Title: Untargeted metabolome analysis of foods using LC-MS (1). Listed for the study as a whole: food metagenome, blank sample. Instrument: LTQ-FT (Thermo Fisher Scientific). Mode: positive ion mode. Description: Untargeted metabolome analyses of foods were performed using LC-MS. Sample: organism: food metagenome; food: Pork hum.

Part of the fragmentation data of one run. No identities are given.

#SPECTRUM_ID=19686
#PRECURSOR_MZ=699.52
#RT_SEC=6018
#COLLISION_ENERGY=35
271.1093 : 6%, 272.1554 : 7%, 295.2342 : 6%, 347.3044 : 9%, 349.2536 : 12%, 367.6995 : 12%, 471.4465 : 7%, 575.4738 : 6%
613.7319 : 7%, 627.6353 : 11%, 631.6451 : 10%, 639.5058 : 6%, 649.5928 : 11%, 650.6509 : 6%, 663.2826 : 11%, 680.5080 : 100%
681.4825 : 30%, 682.5244 : 10%
$$$$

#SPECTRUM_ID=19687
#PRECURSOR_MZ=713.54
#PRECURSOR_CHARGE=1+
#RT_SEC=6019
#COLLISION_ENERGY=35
351.2660 : 21%, 423.4164 : 16%, 445.5115 : 9%, 463.3981 : 26%, 505.3490 : 19%, 506.3503 : 7%, 527.4755 : 27%, 528.5416 : 7%
545.4279 : 100%, 546.4876 : 29%, 563.3674 : 14%, 627.4613 : 37%, 628.5074 : 13%, 645.4349 : 34%, 646.3314 : 11%, 663.3979 : 7%
694.4913 : 12%, 695.6186 : 7%
$$$$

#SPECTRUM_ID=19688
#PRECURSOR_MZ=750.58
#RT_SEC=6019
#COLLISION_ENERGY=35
266.3090 : 73%, 283.2038 : 7%, 284.3458 : 100%, 393.4259 : 4%, 467.3397 : 67%, 485.4384 : 9%, 609.5663 : 8%, 652.5865 : 4%
658.5165 : 4%, 676.5761 : 14%, 688.3845 : 6%, 707.4747 : 87%, 732.4312 : 40%
$$$$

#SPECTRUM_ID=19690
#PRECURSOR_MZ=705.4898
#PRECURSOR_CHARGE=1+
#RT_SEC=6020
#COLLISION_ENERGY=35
335.2034 : 6%, 336.1401 : 7%, 353.3420 : 91%, 391.3578 : 8%, 409.3484 : 100%, 410.2971 : 8%, 547.5643 : 32%, 574.5472 : 4%
590.3907 : 8%, 592.2657 : 5%, 604.4022 : 15%, 605.5107 : 22%, 621.6944 : 8%, 687.6724 : 23%
$$$$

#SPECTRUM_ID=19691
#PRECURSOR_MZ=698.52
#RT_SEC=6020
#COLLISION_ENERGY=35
271.1075 : 51%, 272.0862 : 13%, 423.3924 : 15%, 424.4304 : 6%, 545.5407 : 8%, 551.6917 : 13%, 552.6724 : 8%, 569.3621 : 7%
627.5635 : 7%, 629.9352 : 8%, 631.6775 : 10%, 645.6156 : 5%, 649.4409 : 9%, 662.5471 : 9%, 663.4643 : 12%, 679.4865 : 100%
680.5624 : 48%, 681.5840 : 7%
$$$$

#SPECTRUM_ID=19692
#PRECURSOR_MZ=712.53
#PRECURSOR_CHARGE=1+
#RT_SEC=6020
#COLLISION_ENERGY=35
269.2076 : 12%, 275.3146 : 9%, 349.2754 : 10%, 367.3644 : 11%, 423.2778 : 19%, 445.2662 : 16%, 463.3694 : 25%, 505.4503 : 12%
527.5606 : 17%, 545.4062 : 100%, 563.5680 : 15%, 609.6257 : 9%, 626.5543 : 10%, 627.4288 : 39%, 645.5427 : 31%, 663.4413 : 9%
693.6208 : 13%, 694.5422 : 12%
$$$$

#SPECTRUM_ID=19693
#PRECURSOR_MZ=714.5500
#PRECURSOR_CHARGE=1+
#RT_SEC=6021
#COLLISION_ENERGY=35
351.3787 : 12%, 353.3270 : 12%, 489.4087 : 9%, 505.4057 : 8%, 507.3680 : 59%, 508.5026 : 19%, 525.3404 : 12%, 529.4203 : 30%
530.5224 : 14%, 547.3829 : 100%, 548.5109 : 35%, 565.3499 : 7%, 611.4783 : 9%, 629.5894 : 53%, 630.5446 : 27%, 647.4323 : 55%
648.5867 : 25%, 665.3312 : 11%
$$$$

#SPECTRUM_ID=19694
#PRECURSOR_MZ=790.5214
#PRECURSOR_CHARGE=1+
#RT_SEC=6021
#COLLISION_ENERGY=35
306.9110 : 5%, 491.4531 : 6%, 531.4525 : 9%, 613.4734 : 16%, 614.6154 : 15%, 631.5290 : 15%, 632.4212 : 39%, 654.5472 : 31%
655.5741 : 6%, 672.2982 : 19%, 736.3536 : 10%, 754.5078 : 100%, 771.6182 : 16%, 772.4572 : 92%, 773.3559 : 7%
$$$$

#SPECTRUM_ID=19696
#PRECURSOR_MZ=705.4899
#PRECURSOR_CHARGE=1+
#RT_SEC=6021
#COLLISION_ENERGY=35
319.2751 : 12%, 335.3489 : 7%, 337.3940 : 7%, 353.2354 : 61%, 354.2817 : 4%, 375.3772 : 8%, 391.2842 : 6%, 392.3319 : 11%
393.2870 : 12%, 409.2704 : 100%, 410.3901 : 9%, 547.5005 : 17%, 591.4827 : 8%, 604.8101 : 21%, 605.6009 : 22%, 606.4590 : 9%
686.9212 : 8%, 687.6249 : 15%
$$$$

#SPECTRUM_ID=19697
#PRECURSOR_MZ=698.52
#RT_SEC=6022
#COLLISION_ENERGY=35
271.0991 : 51%, 272.1975 : 27%, 279.0562 : 5%, 423.2803 : 12%, 441.2042 : 5%, 513.8629 : 6%, 545.4814 : 9%, 551.6997 : 10%
552.6839 : 7%, 627.6124 : 9%, 630.4932 : 6%, 631.3688 : 17%, 645.6175 : 10%, 649.3414 : 6%, 663.6286 : 6%, 679.4741 : 100%
680.5669 : 59%, 681.5596 : 18%
$$$$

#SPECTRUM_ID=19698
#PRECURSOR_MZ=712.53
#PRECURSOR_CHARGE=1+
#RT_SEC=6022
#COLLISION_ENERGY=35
269.1476 : 7%, 351.3127 : 21%, 423.3413 : 20%, 431.1894 : 8%, 445.4659 : 10%, 463.3821 : 31%, 505.4810 : 25%, 515.5098 : 6%
527.4951 : 26%, 544.7718 : 7%, 545.5180 : 100%, 563.4100 : 15%, 627.4344 : 51%, 644.4031 : 15%, 645.5234 : 35%, 662.4891 : 7%
663.5685 : 12%, 693.5034 : 18%
$$$$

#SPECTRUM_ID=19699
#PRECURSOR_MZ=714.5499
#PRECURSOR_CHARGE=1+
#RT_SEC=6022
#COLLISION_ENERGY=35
351.3021 : 8%, 353.3574 : 16%, 489.5272 : 12%, 507.4080 : 58%, 508.5165 : 14%, 524.9979 : 7%, 529.4925 : 36%, 530.4473 : 8%
547.3890 : 100%, 548.4592 : 24%, 565.2934 : 13%, 611.5095 : 12%, 629.4944 : 55%, 630.5206 : 17%, 647.4560 : 50%, 648.5526 : 11%
665.6364 : 5%, 697.5961 : 9%
$$$$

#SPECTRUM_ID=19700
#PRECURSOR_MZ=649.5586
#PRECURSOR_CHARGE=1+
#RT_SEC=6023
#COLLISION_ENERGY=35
263.3011 : 17%, 291.1514 : 5%, 323.1133 : 5%, 351.3113 : 4%, 367.4527 : 20%, 369.3012 : 23%, 461.5462 : 5%, 479.3793 : 4%
517.6974 : 5%, 575.6402 : 100%, 586.5031 : 4%, 593.3395 : 29%, 613.6152 : 19%, 630.9911 : 20%, 631.6841 : 44%
$$$$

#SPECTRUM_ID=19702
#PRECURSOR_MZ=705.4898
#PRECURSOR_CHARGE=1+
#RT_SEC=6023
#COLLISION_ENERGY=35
319.2774 : 10%, 335.1642 : 7%, 336.1902 : 5%, 352.6519 : 5%, 353.3513 : 51%, 391.3096 : 8%, 409.3416 : 100%, 410.4022 : 5%
528.9940 : 5%, 547.4760 : 16%, 564.3460 : 9%, 565.5405 : 8%, 591.7206 : 11%, 604.4019 : 11%, 605.4604 : 29%, 686.8071 : 11%
687.5954 : 20%, 688.5357 : 5%
$$$$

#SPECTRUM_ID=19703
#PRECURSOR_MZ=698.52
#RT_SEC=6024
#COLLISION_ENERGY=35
271.0684 : 100%, 272.1779 : 34%, 423.3782 : 19%, 441.1702 : 16%, 479.4745 : 12%, 545.4203 : 11%, 551.7148 : 12%, 585.4768 : 10%
611.7285 : 11%, 613.4917 : 12%, 627.6072 : 16%, 645.4333 : 17%, 649.0007 : 13%, 662.8580 : 18%, 663.4977 : 17%, 679.4617 : 78%
680.4885 : 72%, 681.3455 : 11%
$$$$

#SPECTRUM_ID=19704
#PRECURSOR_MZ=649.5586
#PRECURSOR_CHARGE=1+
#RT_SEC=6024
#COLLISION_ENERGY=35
295.1188 : 5%, 351.2240 : 14%, 367.3566 : 26%, 368.8058 : 6%, 397.2566 : 4%, 575.6561 : 100%, 592.8261 : 4%, 593.4332 : 16%
612.3963 : 6%, 613.3067 : 11%, 630.8038 : 17%, 631.6783 : 31%
$$$$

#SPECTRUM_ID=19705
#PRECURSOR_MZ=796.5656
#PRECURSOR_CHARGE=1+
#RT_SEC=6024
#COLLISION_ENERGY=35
283.2529 : 37%, 296.8763 : 21%, 489.8333 : 19%, 494.4523 : 34%, 498.4146 : 14%, 522.3807 : 17%, 536.4402 : 35%, 547.3589 : 41%
549.8569 : 22%, 607.0514 : 20%, 619.4727 : 20%, 629.6277 : 21%, 647.7116 : 15%, 736.6595 : 34%, 746.5668 : 22%, 753.4478 : 18%
778.3791 : 100%, 779.0029 : 23%
$$$$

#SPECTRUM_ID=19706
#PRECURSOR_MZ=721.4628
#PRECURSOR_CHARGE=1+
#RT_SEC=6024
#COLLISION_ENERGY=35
271.1857 : 31%, 353.3973 : 69%, 367.7407 : 20%, 391.4008 : 25%, 409.2800 : 24%, 479.8199 : 24%, 492.5034 : 29%, 502.5539 : 17%
526.6126 : 18%, 546.1546 : 25%, 580.2886 : 40%, 581.4156 : 15%, 606.8113 : 25%, 610.8724 : 16%, 661.5589 : 15%, 685.4960 : 29%
689.5211 : 31%, 703.5569 : 100%
$$$$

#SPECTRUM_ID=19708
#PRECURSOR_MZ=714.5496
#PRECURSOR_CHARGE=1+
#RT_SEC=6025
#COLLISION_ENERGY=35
351.2321 : 12%, 353.2842 : 26%, 489.4976 : 24%, 507.5126 : 94%, 525.5106 : 16%, 529.3577 : 50%, 545.4656 : 7%, 546.6410 : 42%
547.5978 : 100%, 565.4711 : 11%, 611.6063 : 16%, 628.7764 : 21%, 629.5413 : 76%, 646.4929 : 15%, 647.5244 : 66%, 664.9318 : 10%
665.6641 : 8%, 696.4515 : 9%
$$$$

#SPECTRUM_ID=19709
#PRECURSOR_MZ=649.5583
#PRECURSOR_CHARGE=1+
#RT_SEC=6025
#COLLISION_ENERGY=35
245.1224 : 15%, 311.2233 : 4%, 313.3625 : 5%, 323.3552 : 10%, 341.3563 : 6%, 351.3615 : 13%, 367.3298 : 39%, 369.3016 : 39%
397.2599 : 6%, 405.1424 : 6%, 499.6715 : 4%, 517.6570 : 4%, 575.5297 : 100%, 593.2399 : 36%, 613.6182 : 8%, 629.4058 : 5%
630.4160 : 14%, 631.5400 : 50%
$$$$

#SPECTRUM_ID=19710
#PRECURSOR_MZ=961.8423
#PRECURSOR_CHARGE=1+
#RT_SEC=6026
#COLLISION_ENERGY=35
373.2392 : 6%, 625.6013 : 100%, 642.3871 : 5%, 643.0006 : 19%, 887.9114 : 18%
$$$$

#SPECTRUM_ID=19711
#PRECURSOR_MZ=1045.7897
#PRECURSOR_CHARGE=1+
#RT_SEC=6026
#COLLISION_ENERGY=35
525.6819 : 26%, 543.4280 : 24%, 599.5945 : 36%, 653.7050 : 23%, 691.7062 : 47%, 709.5659 : 55%, 731.6749 : 9%, 765.4931 : 34%
915.7542 : 95%, 916.3793 : 13%, 919.8132 : 7%, 933.7008 : 10%, 953.8735 : 85%, 970.0626 : 11%, 971.6641 : 100%, 989.8419 : 27%
1009.8275 : 14%, 1027.7761 : 53%
$$$$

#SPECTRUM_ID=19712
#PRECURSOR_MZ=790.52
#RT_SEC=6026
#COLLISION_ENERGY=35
491.5613 : 9%, 613.5780 : 11%, 614.4733 : 29%, 631.4086 : 10%, 632.2825 : 29%, 654.5645 : 41%, 672.4338 : 24%, 736.5284 : 18%
754.3683 : 100%, 772.3604 : 93%, 773.4165 : 4%
$$$$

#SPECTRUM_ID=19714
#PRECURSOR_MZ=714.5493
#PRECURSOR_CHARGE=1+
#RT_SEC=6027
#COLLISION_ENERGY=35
351.2936 : 10%, 353.4151 : 12%, 464.3856 : 10%, 489.3113 : 20%, 506.5116 : 12%, 507.5174 : 100%, 525.4322 : 15%, 528.2415 : 9%
529.5134 : 36%, 545.3900 : 9%, 546.6760 : 40%, 547.5773 : 89%, 565.3557 : 10%, 628.7186 : 29%, 629.5912 : 61%, 646.4413 : 24%
647.5214 : 60%, 664.4936 : 8%
$$$$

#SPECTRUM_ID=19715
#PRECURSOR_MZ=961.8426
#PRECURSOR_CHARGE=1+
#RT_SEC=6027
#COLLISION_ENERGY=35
373.1940 : 9%, 429.4725 : 5%, 625.5754 : 100%, 643.0242 : 10%, 888.0200 : 21%
$$$$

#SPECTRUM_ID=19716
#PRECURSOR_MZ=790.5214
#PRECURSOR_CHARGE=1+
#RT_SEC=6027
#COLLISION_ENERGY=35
491.5107 : 11%, 545.6860 : 4%, 613.6242 : 16%, 614.5552 : 27%, 631.3403 : 13%, 632.3256 : 52%, 654.4324 : 28%, 672.3116 : 10%
736.3809 : 9%, 754.4286 : 75%, 766.2641 : 4%, 771.7499 : 9%, 772.4118 : 100%
$$$$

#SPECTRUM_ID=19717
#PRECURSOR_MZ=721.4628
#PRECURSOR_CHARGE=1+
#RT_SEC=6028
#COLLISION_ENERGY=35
353.2917 : 33%, 368.3962 : 23%, 403.3248 : 23%, 415.2086 : 25%, 455.0384 : 23%, 535.5792 : 30%, 538.4557 : 36%, 549.1984 : 25%
576.5101 : 23%, 577.7415 : 27%, 585.2159 : 33%, 647.3802 : 30%, 654.7006 : 30%, 659.4725 : 42%, 672.1231 : 31%, 685.1913 : 86%
703.6138 : 100%, 713.5639 : 34%
$$$$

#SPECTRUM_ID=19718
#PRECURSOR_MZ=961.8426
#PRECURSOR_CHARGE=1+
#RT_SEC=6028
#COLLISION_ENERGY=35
373.1809 : 6%, 429.4614 : 9%, 625.5415 : 100%, 626.5397 : 60%, 643.0130 : 26%, 643.9828 : 12%, 666.1276 : 4%, 888.0588 : 14%
889.0604 : 18%
$$$$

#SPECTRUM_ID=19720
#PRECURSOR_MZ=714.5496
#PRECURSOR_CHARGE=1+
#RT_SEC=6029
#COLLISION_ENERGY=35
353.3525 : 21%, 423.3475 : 5%, 489.5164 : 18%, 505.3041 : 14%, 507.4306 : 100%, 525.3469 : 13%, 528.4283 : 13%, 529.5251 : 22%
546.7656 : 21%, 547.5282 : 59%, 564.6517 : 7%, 565.3708 : 9%, 611.5529 : 19%, 629.0853 : 47%, 629.7806 : 28%, 647.3201 : 86%
665.4703 : 14%, 695.7947 : 6%
$$$$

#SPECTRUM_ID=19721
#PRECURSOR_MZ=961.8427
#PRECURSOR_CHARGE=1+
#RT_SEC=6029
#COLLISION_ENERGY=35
373.2885 : 10%, 429.2576 : 6%, 625.5077 : 100%, 642.8903 : 19%, 888.0193 : 15%
$$$$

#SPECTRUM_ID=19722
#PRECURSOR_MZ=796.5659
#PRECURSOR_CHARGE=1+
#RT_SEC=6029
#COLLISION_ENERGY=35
327.1187 : 16%, 417.8821 : 19%, 461.1537 : 14%, 525.6826 : 18%, 546.7832 : 33%, 587.5235 : 16%, 607.3683 : 22%, 613.7718 : 15%
621.0797 : 12%, 631.4675 : 16%, 654.3835 : 15%, 712.4400 : 16%, 715.4216 : 12%, 750.8145 : 14%, 759.5405 : 26%, 764.3177 : 16%
777.6742 : 42%, 778.5450 : 100%
$$$$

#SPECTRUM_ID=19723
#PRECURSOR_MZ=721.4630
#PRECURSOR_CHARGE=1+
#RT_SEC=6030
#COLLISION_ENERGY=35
333.0522 : 23%, 353.3242 : 41%, 367.2159 : 38%, 379.2663 : 14%, 423.3007 : 26%, 425.4698 : 14%, 453.9305 : 26%, 465.1628 : 18%
534.7481 : 25%, 574.6038 : 19%, 627.7624 : 16%, 628.5473 : 20%, 657.3203 : 16%, 661.1930 : 18%, 685.5351 : 86%, 689.5275 : 22%
702.4528 : 100%, 703.5475 : 41%
$$$$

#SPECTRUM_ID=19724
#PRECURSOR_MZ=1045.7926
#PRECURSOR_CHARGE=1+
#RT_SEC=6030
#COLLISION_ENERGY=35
507.4183 : 9%, 525.5962 : 28%, 543.4771 : 12%, 581.5798 : 9%, 599.6216 : 10%, 653.4886 : 17%, 691.4071 : 21%, 709.5642 : 44%
715.6487 : 8%, 735.5629 : 10%, 747.5501 : 7%, 765.4487 : 42%, 889.6088 : 7%, 915.8861 : 100%, 953.7609 : 61%, 971.6732 : 76%
989.7404 : 24%, 1027.7538 : 56%
$$$$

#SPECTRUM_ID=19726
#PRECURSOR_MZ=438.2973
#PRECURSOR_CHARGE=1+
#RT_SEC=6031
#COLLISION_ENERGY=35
284.2538 : 27%, 420.2879 : 100%
$$$$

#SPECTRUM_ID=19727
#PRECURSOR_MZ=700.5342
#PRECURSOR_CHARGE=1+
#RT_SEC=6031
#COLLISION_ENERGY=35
335.1464 : 25%, 349.2316 : 28%, 391.3758 : 44%, 405.3483 : 25%, 407.2764 : 53%, 410.2868 : 22%, 571.4906 : 28%, 573.5218 : 27%
601.5061 : 40%, 603.5803 : 23%, 613.4681 : 40%, 615.5534 : 23%, 632.7214 : 25%, 645.4091 : 44%, 647.2932 : 32%, 682.6768 : 59%
683.5608 : 100%, 684.5053 : 31%
$$$$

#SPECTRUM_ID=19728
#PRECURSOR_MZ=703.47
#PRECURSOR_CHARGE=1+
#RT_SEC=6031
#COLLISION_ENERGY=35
335.3095 : 24%, 350.6781 : 11%, 351.3259 : 47%, 353.3365 : 30%, 391.4324 : 55%, 407.4180 : 28%, 409.2164 : 23%, 503.4411 : 18%
563.3815 : 34%, 573.4968 : 24%, 575.5336 : 14%, 577.4919 : 20%, 589.4459 : 46%, 603.4948 : 100%, 604.6170 : 12%, 617.5038 : 17%
685.2713 : 61%, 686.3846 : 42%
$$$$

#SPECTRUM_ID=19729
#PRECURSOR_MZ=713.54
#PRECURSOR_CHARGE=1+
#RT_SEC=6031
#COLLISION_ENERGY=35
351.2777 : 15%, 423.2783 : 22%, 431.4579 : 13%, 445.2969 : 10%, 463.3645 : 27%, 464.4312 : 12%, 505.3302 : 21%, 527.4902 : 22%
545.4387 : 100%, 546.5412 : 30%, 563.3465 : 15%, 627.5106 : 39%, 628.5369 : 15%, 645.4213 : 47%, 646.5552 : 21%, 663.4000 : 16%
664.4921 : 14%, 694.5284 : 14%
$$$$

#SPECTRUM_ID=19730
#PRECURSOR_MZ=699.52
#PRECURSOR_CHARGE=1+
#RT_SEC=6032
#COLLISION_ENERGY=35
271.0988 : 13%, 333.2593 : 10%, 347.3046 : 13%, 353.3406 : 23%, 409.3426 : 27%, 513.3169 : 13%, 546.5151 : 12%, 567.5442 : 13%
573.7541 : 15%, 585.5657 : 15%, 588.6539 : 10%, 613.7031 : 14%, 649.7787 : 12%, 650.4247 : 11%, 653.3012 : 11%, 664.4028 : 11%
680.5844 : 20%, 681.4503 : 100%
$$$$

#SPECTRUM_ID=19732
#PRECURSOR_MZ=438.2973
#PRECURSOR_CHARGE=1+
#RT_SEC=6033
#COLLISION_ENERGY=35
420.3102 : 100%
$$$$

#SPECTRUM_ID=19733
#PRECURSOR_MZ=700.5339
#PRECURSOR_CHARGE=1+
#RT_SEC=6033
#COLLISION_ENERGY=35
317.2933 : 15%, 333.1840 : 37%, 349.0250 : 33%, 391.0383 : 29%, 418.4201 : 22%, 433.1254 : 22%, 499.7546 : 37%, 561.4946 : 38%
562.7836 : 15%, 573.9448 : 19%, 575.7928 : 17%, 576.5761 : 16%, 585.5630 : 25%, 587.0806 : 23%, 587.7995 : 26%, 609.5801 : 18%
665.8874 : 50%, 683.5051 : 100%
$$$$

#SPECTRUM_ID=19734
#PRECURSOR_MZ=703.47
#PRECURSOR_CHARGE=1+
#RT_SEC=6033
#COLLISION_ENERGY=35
335.3722 : 48%, 351.3509 : 42%, 391.3389 : 52%, 407.3732 : 38%, 409.4670 : 29%, 547.5002 : 10%, 563.4753 : 39%, 573.3676 : 24%
577.0649 : 11%, 577.7318 : 30%, 589.5964 : 54%, 603.5495 : 100%, 604.4695 : 11%, 617.3298 : 20%, 619.6021 : 10%, 684.7485 : 39%
685.5003 : 51%, 686.3538 : 46%
$$$$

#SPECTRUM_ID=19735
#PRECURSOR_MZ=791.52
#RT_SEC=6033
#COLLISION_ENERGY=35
229.2508 : 11%, 283.2777 : 30%, 415.3895 : 11%, 611.0137 : 21%, 613.8000 : 21%, 614.5568 : 18%, 631.1733 : 9%, 632.3819 : 34%
633.3301 : 14%, 654.6151 : 25%, 731.7866 : 15%, 737.5316 : 14%, 739.0427 : 10%, 754.5989 : 27%, 755.5400 : 44%, 772.8178 : 73%
773.7814 : 100%, 774.5162 : 58%
$$$$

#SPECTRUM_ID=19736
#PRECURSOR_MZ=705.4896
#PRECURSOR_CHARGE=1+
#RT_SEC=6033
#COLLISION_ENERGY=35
319.3875 : 12%, 337.4091 : 6%, 353.3192 : 80%, 354.3600 : 16%, 375.4039 : 14%, 391.4737 : 8%, 393.4493 : 10%, 409.3552 : 100%
410.4234 : 13%, 547.4664 : 35%, 548.5042 : 7%, 565.5762 : 10%, 591.5320 : 8%, 605.4620 : 25%, 606.5246 : 8%, 649.5858 : 6%
687.5716 : 31%, 688.6158 : 22%
$$$$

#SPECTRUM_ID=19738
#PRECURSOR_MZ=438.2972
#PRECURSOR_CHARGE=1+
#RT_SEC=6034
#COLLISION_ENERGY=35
420.3218 : 100%
$$$$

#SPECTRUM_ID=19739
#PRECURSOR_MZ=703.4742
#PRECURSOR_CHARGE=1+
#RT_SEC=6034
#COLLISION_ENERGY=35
333.2364 : 16%, 335.3047 : 68%, 351.2778 : 55%, 353.2729 : 49%, 391.2764 : 68%, 407.3505 : 32%, 409.3544 : 26%, 563.5120 : 68%
573.5920 : 22%, 577.5541 : 21%, 578.6141 : 13%, 589.5256 : 74%, 593.4121 : 24%, 603.5666 : 100%, 617.6606 : 14%, 619.5645 : 17%
685.2625 : 99%, 686.4376 : 89%
$$$$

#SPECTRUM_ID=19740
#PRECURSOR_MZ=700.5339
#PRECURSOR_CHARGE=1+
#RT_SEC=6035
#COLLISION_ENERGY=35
333.3679 : 15%, 335.2899 : 12%, 349.2958 : 39%, 351.2883 : 9%, 405.3807 : 21%, 407.1313 : 14%, 409.3867 : 7%, 545.6085 : 8%
589.5037 : 11%, 601.3821 : 16%, 603.5893 : 8%, 615.3237 : 8%, 627.6027 : 8%, 631.6593 : 8%, 645.7006 : 7%, 648.6177 : 9%
683.4438 : 100%, 684.4814 : 15%
$$$$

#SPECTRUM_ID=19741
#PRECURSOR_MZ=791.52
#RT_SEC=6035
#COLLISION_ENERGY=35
613.8358 : 29%, 615.5327 : 30%, 632.4351 : 50%, 633.3253 : 34%, 649.5483 : 15%, 654.5737 : 29%, 655.6249 : 30%, 672.3668 : 35%
673.3541 : 20%, 737.6454 : 13%, 745.4863 : 10%, 753.9092 : 16%, 755.3606 : 65%, 760.9081 : 10%, 769.0806 : 14%, 772.6771 : 100%
773.5463 : 89%, 774.4720 : 50%
$$$$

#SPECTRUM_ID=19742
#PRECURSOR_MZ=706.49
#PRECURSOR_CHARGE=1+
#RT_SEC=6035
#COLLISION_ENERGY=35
283.3421 : 15%, 353.2999 : 62%, 354.3430 : 18%, 375.3247 : 14%, 393.4424 : 10%, 409.3602 : 100%, 410.4448 : 16%, 547.5144 : 34%
548.4823 : 8%, 565.6522 : 10%, 566.5402 : 7%, 577.3892 : 8%, 605.5468 : 19%, 606.5165 : 10%, 621.3282 : 7%, 657.3935 : 7%
687.5830 : 36%, 688.5797 : 27%
$$$$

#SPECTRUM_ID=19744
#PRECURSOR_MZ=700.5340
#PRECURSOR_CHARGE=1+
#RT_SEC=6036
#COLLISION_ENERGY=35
335.3855 : 23%, 353.2910 : 14%, 446.8715 : 15%, 525.2856 : 20%, 529.3009 : 27%, 546.0195 : 15%, 547.2935 : 24%, 586.9838 : 16%
601.6030 : 16%, 625.6638 : 28%, 629.6463 : 26%, 632.4780 : 24%, 647.2674 : 100%, 648.6953 : 14%, 665.2309 : 43%, 681.3743 : 15%
682.8884 : 30%, 683.6459 : 28%
$$$$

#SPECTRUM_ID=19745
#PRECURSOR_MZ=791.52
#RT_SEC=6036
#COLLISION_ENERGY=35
283.3280 : 64%, 327.2455 : 11%, 433.1376 : 10%, 492.5474 : 8%, 522.8770 : 11%, 615.5143 : 25%, 632.0329 : 22%, 632.7921 : 33%
633.5630 : 11%, 655.4404 : 19%, 673.2943 : 16%, 685.4734 : 9%, 737.4485 : 8%, 754.4566 : 17%, 755.4250 : 58%, 772.7244 : 47%
773.4396 : 100%, 774.3226 : 28%
$$$$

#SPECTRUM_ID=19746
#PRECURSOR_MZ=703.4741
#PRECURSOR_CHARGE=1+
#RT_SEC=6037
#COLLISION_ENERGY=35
283.3337 : 26%, 335.3012 : 36%, 351.3828 : 46%, 353.3363 : 58%, 391.1661 : 43%, 407.3510 : 22%, 547.4374 : 45%, 563.3912 : 18%
564.5075 : 19%, 577.5201 : 21%, 578.5397 : 43%, 589.4328 : 36%, 591.2088 : 31%, 603.5264 : 54%, 605.6725 : 22%, 617.5545 : 17%
685.5941 : 100%, 686.5616 : 77%
$$$$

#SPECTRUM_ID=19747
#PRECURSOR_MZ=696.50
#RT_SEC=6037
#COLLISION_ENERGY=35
293.1948 : 15%, 409.4409 : 13%, 515.6066 : 17%, 543.3578 : 24%, 547.3033 : 21%, 556.1620 : 18%, 594.6536 : 25%, 609.2233 : 16%
611.6025 : 40%, 629.5999 : 36%, 643.4935 : 100%, 647.3603 : 58%, 660.7192 : 24%, 661.4306 : 46%, 664.4296 : 28%, 665.1431 : 15%
678.3205 : 33%, 679.5490 : 21%
$$$$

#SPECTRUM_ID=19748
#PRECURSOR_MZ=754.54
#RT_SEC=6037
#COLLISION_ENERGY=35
283.2980 : 73%, 441.9586 : 40%, 460.3552 : 39%, 463.2398 : 30%, 482.4842 : 43%, 521.1829 : 35%, 563.9590 : 31%, 565.7064 : 30%
625.4349 : 44%, 637.2571 : 54%, 687.5896 : 100%, 694.3932 : 33%, 706.2568 : 41%, 718.4057 : 38%, 719.5284 : 33%, 735.9262 : 33%
736.7161 : 56%, 739.0169 : 68%
$$$$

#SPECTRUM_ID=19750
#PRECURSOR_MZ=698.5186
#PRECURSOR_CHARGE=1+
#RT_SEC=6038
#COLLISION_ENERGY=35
369.8721 : 18%, 405.2656 : 28%, 406.4475 : 24%, 427.2335 : 19%, 468.2959 : 23%, 507.4359 : 50%, 541.4305 : 19%, 543.4731 : 27%
557.6957 : 32%, 565.4948 : 21%, 614.6320 : 27%, 647.2175 : 54%, 662.6179 : 28%, 664.7565 : 81%, 665.5390 : 27%, 681.7055 : 22%
682.7881 : 100%, 683.5868 : 54%
$$$$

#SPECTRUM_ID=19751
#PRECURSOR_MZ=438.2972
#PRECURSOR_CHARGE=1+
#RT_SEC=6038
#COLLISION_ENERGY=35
284.3468 : 26%, 285.3181 : 11%, 420.3113 : 100%, 421.3473 : 56%
$$$$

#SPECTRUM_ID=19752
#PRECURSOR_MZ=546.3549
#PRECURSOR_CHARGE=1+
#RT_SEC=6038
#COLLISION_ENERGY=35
184.0735 : 20%, 453.4661 : 4%, 527.3737 : 17%, 528.4089 : 100%
$$$$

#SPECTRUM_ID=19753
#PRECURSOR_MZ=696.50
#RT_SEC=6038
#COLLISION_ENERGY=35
283.2741 : 30%, 367.1481 : 36%, 592.6132 : 28%, 609.7050 : 29%, 610.6469 : 68%, 611.4756 : 66%, 624.6674 : 43%, 625.5135 : 27%
628.5005 : 83%, 629.5859 : 100%, 643.5529 : 93%, 647.4189 : 46%, 660.8907 : 34%, 661.6115 : 58%, 664.3383 : 64%, 665.6451 : 37%
678.1400 : 34%, 679.0407 : 59%
$$$$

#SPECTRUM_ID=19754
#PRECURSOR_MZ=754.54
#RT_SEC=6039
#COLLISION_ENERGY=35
211.9820 : 13%, 283.1313 : 24%, 401.2768 : 11%, 470.2163 : 9%, 502.4402 : 13%, 538.7726 : 11%, 539.6614 : 9%, 613.4939 : 72%
625.8468 : 9%, 631.2783 : 11%, 633.7282 : 9%, 660.2140 : 12%, 687.4420 : 23%, 708.1796 : 16%, 716.8675 : 29%, 718.7745 : 19%
736.5862 : 100%, 737.6934 : 11%
$$$$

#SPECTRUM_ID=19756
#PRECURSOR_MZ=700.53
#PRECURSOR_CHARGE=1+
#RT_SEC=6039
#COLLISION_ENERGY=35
335.3614 : 12%, 347.2159 : 17%, 349.4095 : 23%, 389.1513 : 17%, 405.3635 : 15%, 409.2376 : 18%, 577.5291 : 12%, 587.6211 : 19%
589.5579 : 14%, 601.6100 : 22%, 613.6357 : 11%, 615.7868 : 16%, 633.6280 : 29%, 656.4955 : 15%, 664.0387 : 17%, 681.5513 : 23%
682.4871 : 25%, 683.5097 : 100%
$$$$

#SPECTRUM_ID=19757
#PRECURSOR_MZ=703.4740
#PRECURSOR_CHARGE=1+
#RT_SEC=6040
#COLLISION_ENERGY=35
283.3552 : 36%, 335.4091 : 65%, 351.4223 : 68%, 353.3886 : 42%, 391.1741 : 46%, 407.4241 : 34%, 409.4113 : 40%, 547.2812 : 30%
563.5330 : 29%, 576.4479 : 23%, 577.5038 : 35%, 578.6166 : 26%, 589.3910 : 45%, 603.5443 : 46%, 675.9272 : 20%, 685.6964 : 55%
686.7878 : 100%, 687.6554 : 39%
$$$$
